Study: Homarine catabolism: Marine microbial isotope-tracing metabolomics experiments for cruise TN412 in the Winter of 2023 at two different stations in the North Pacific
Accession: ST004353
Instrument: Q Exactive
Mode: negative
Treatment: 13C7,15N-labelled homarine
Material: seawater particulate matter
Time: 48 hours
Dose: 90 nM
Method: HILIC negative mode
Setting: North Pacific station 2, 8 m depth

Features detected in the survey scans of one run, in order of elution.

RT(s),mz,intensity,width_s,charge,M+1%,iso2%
1298,69.016,5.4e4,7,-,-,-
1299,76.990,3.7e5,17,-,-,-
1299,161.082,1.1e5,17,-,-,-
1299,215.094,5.0e4,28,-,-,-
1299,153.066,4.4e4,39,-,-,-
1299,80.024,4.3e4,22,-,-,-
1299,127.014,4.2e4,13,-,-,-
1299,143.045,4.1e4,9,-,-,-
1299,134.054,4.0e4,19,-,-,-
1300,97.040,3.6e5,105,-,-,-
1300,108.056,1.7e5,80,-,-,-
1300,100.039,1.3e5,105,-,-,-
1300,137.046,1.1e5,14,-,-,-
1300,181.073,5.3e4,24,-,-,-
1300,163.051,5.2e4,51,-,-,-
1300,64.018,4.7e4,33,-,-,-
1300,158.054,4.4e4,17,-,-,-
1300,142.061,4.1e4,7,-,-,-
1300,237.089,4.1e4,31,-,-,-
1300,242.105,4.1e4,75,-,-,-
1300,229.073,4.1e4,8,-,-,-
1300,196.072,3.9e4,6,-,-,-
1300,126.066,3.9e4,5,-,-,-
1301,226.073,6.1e4,76,-,-,-
1301,96.027,4.5e4,7,-,-,-
1301,145.040,4.4e4,15,-,-,-
1302,66.017,4.4e4,25,-,-,-
1302,178.073,4.0e4,20,-,-,-
1302,107.060,4.0e4,21,-,-,-
1303,135.067,1.0e5,29,-,-,-
1303,123.030,6.2e4,13,-,-,-
1303,124.014,5.1e4,19,-,-,-
1303,96.032,4.4e4,22,-,-,-
1303,68.024,4.2e4,10,-,-,-
1303,246.100,3.9e4,11,-,-,-
1304,104.024,1.2e5,48,-,-,-
1304,94.040,9.8e4,60,-,-,-
1304,188.094,6.6e4,24,-,-,-
1304,149.082,5.3e4,8,-,-,-
1304,211.073,4.5e4,16,-,-,-
1304,220.944,4.4e4,9,-,-,-
1304,137.071,3.9e4,16,-,-,-
1305,121.040,4.0e5,166,-,-,-
1305,123.019,1.7e5,75,-,-,-
1305,214.933,6.4e4,45,-,-,-
1306,103.029,5.6e4,32,-,-,-
1306,152.082,4.6e4,12,-,-,-
1306,123.067,4.1e4,25,-,-,-
1307,123.038,6.2e4,69,-,-,-
1308,214.081,1.0e5,16,-,-,-
1309,112.998,4.7e4,32,-,-,-
1310,280.906,5.8e4,22,-,-,-
1310,208.950,4.9e4,42,-,-,-
1310,239.105,4.1e4,43,-,-,-
1311,110.037,4.0e4,25,-,-,-
1311,160.070,4.0e4,7,-,-,-
1312,121.028,8.4e4,43,-,-,-
1312,194.057,4.8e4,11,-,-,-
1313,61.002,2.0e5,7,-,-,-
1313,241.084,6.0e4,51,-,-,-
1313,122.024,4.1e4,22,-,-,-
1314,244.084,5.0e4,20,-,-,-
1315,61.115,1.7e5,42,-,-,-
1315,190.918,4.1e4,31,-,-,-
1316,265.910,5.4e4,49,-,-,-
1317,91.021,1.4e5,110,-,-,-
1318,61.018,1.4e5,14,-,-,-
1318,126.030,9.2e4,35,-,-,-
1318,229.084,6.5e4,69,-,-,-
1318,61.009,6.4e4,9,-,-,-
1318,167.045,6.0e4,10,-,-,-
1318,224.094,3.9e4,8,-,-,-
1318,186.067,3.9e4,21,-,-,-
1320,132.039,4.2e4,34,-,-,-
1321,146.046,5.5e4,22,-,-,-
1322,151.070,4.1e4,28,-,-,-
1322,83.032,4.0e4,6,-,-,-
1325,115.029,1.0e5,20,-,-,-
1325,148.062,6.2e4,96,-,-,-
1326,61.003,8.3e4,13,-,-,-
1326,240.089,4.9e4,38,-,-,-
1326,158.055,4.7e4,14,-,-,-
1327,104.024,1.3e5,34,-,-,-
1327,107.037,7.5e4,7,-,-,-
1327,229.084,7.1e4,3,-,-,-
1327,164.065,6.3e4,53,-,-,-
1327,203.928,4.2e4,14,-,-,-
1330,173.977,4.1e4,4,-,-,-
1331,150.030,1.6e5,112,-,-,-
1331,137.046,1.4e5,22,-,-,-
1331,214.081,1.0e5,23,-,-,-
1331,164.057,6.4e4,20,-,-,-
1331,245.914,6.3e4,50,-,-,-
1331,136.014,5.4e4,18,-,-,-
1331,153.066,4.9e4,34,-,-,-
1331,96.032,4.7e4,41,-,-,-
1331,142.962,4.6e4,26,-,-,-
1331,137.071,4.4e4,29,-,-,-
1331,124.039,4.4e4,38,-,-,-
1331,117.928,3.9e4,5,-,-,-
1332,61.036,7.3e4,68,-,-,-
1332,119.043,4.9e4,51,-,-,-
1332,257.921,4.2e4,8,-,-,-
1332,194.057,4.1e4,18,-,-,-
1333,61.017,2.6e5,7,-,-,-
1333,152.082,4.2e4,26,-,-,-
1335,134.071,1.6e5,53,-,-,-
1335,178.073,4.9e4,27,-,-,-
1336,133.051,4.4e5,19,1,8,-
1336,184.062,1.1e5,35,-,-,-
1337,64.005,5.4e4,6,-,-,-
1337,127.014,4.6e4,29,-,-,-
1338,142.962,4.4e4,22,-,-,-
1339,110.037,3.9e4,14,-,-,-
1339,108.027,3.9e4,22,-,-,-
1341,83.032,4.5e4,23,-,-,-
1343,158.054,4.0e4,7,-,-,-
1344,274.910,4.8e4,12,-,-,-
1345,119.048,5.2e4,11,-,-,-
1346,109.941,1.1e5,92,-,-,-
1346,211.074,5.1e4,66,-,-,-
1346,237.089,4.0e4,21,-,-,-
1347,203.929,5.5e4,9,-,-,-
1347,61.010,4.9e4,18,-,-,-
1347,64.018,3.9e4,22,-,-,-
1348,61.027,7.3e4,13,-,-,-
1349,61.001,2.3e5,5,-,-,-
1349,184.937,1.5e5,56,-,-,-
1349,119.060,1.1e5,32,-,-,-
1349,242.105,5.7e4,14,-,-,-
1349,255.100,5.0e4,13,-,-,-
1349,213.088,4.2e4,8,-,-,-
1350,94.029,2.0e5,45,-,-,-
1350,69.016,6.9e4,16,-,-,-
1350,146.046,6.0e4,18,-,-,-
1350,149.082,6.0e4,49,-,-,-
1350,124.059,5.2e4,17,-,-,-
1350,107.060,4.7e4,10,-,-,-
1352,61.115,1.6e5,11,-,-,-
1352,117.020,1.6e5,17,-,-,-
1352,174.974,5.8e4,25,-,-,-
1352,132.039,5.7e4,32,-,-,-
1352,139.937,5.2e4,36,-,-,-
1352,244.084,4.9e4,14,-,-,-
1352,110.037,4.5e4,24,-,-,-
1352,137.071,4.3e4,19,-,-,-
1353,61.017,2.2e5,14,-,-,-
1353,164.939,4.5e4,11,-,-,-
1357,80.024,4.2e4,11,-,-,-
1360,97.040,3.7e5,23,-,-,-
1360,131.043,5.2e4,26,-,-,-
1360,188.094,4.6e4,50,-,-,-
1360,206.068,4.2e4,21,-,-,-
1360,173.977,3.9e4,24,-,-,-
1361,96.032,4.0e4,13,-,-,-
1363,97.040,3.1e5,6,-,-,-
1364,211.912,4.9e4,15,-,-,-
1364,124.059,4.7e4,9,-,-,-
1366,61.009,3.9e4,15,-,-,-
1367,61.027,5.7e4,11,-,-,-
1369,87.019,6.4e4,27,-,-,-
1369,228.933,5.5e4,13,-,-,-
1369,108.032,4.1e4,13,-,-,-
1369,123.067,4.1e4,47,-,-,-
1370,202.073,1.9e5,169,-,-,-
1370,135.055,1.8e5,178,-,-,-
1370,107.037,1.0e5,13,-,-,-
1370,199.062,8.0e4,17,-,-,-
1370,215.094,4.8e4,18,-,-,-
1370,153.066,4.7e4,22,-,-,-
1370,96.027,4.7e4,13,-,-,-
1370,221.068,4.6e4,10,-,-,-
1370,218.105,4.5e4,80,-,-,-
1370,196.072,4.2e4,7,-,-,-
1372,80.916,6.1e4,56,-,-,-
1372,240.089,4.2e4,37,-,-,-
1372,112.014,4.0e4,34,-,-,-
1374,152.082,4.2e4,20,-,-,-
1374,68.024,4.1e4,12,-,-,-
1375,121.029,8.5e4,31,-,-,-
1375,215.009,4.2e4,26,-,-,-
1376,174.042,5.0e4,6,-,-,-
1376,156.908,4.1e4,41,-,-,-
1377,61.002,1.3e5,5,-,-,-
1377,208.950,6.3e4,65,-,-,-
1377,186.067,4.2e4,19,-,-,-
1378,61.017,3.6e5,4,-,-,-
1378,61.017,1.6e5,13,-,-,-
1378,61.027,6.2e4,29,-,-,-
1378,123.067,4.8e4,13,-,-,-
1378,92.026,4.3e4,10,-,-,-
1380,214.081,1.1e5,35,-,-,-
1382,93.019,6.2e4,20,-,-,-
1383,127.014,7.7e4,11,-,-,-
1383,139.062,4.5e4,29,-,-,-
1385,84.008,1.2e5,41,-,-,-
1386,137.046,1.3e5,50,-,-,-
1386,112.039,1.1e5,65,-,-,-
1388,190.974,2.2e5,64,-,-,-
1389,138.913,4.1e4,16,-,-,-
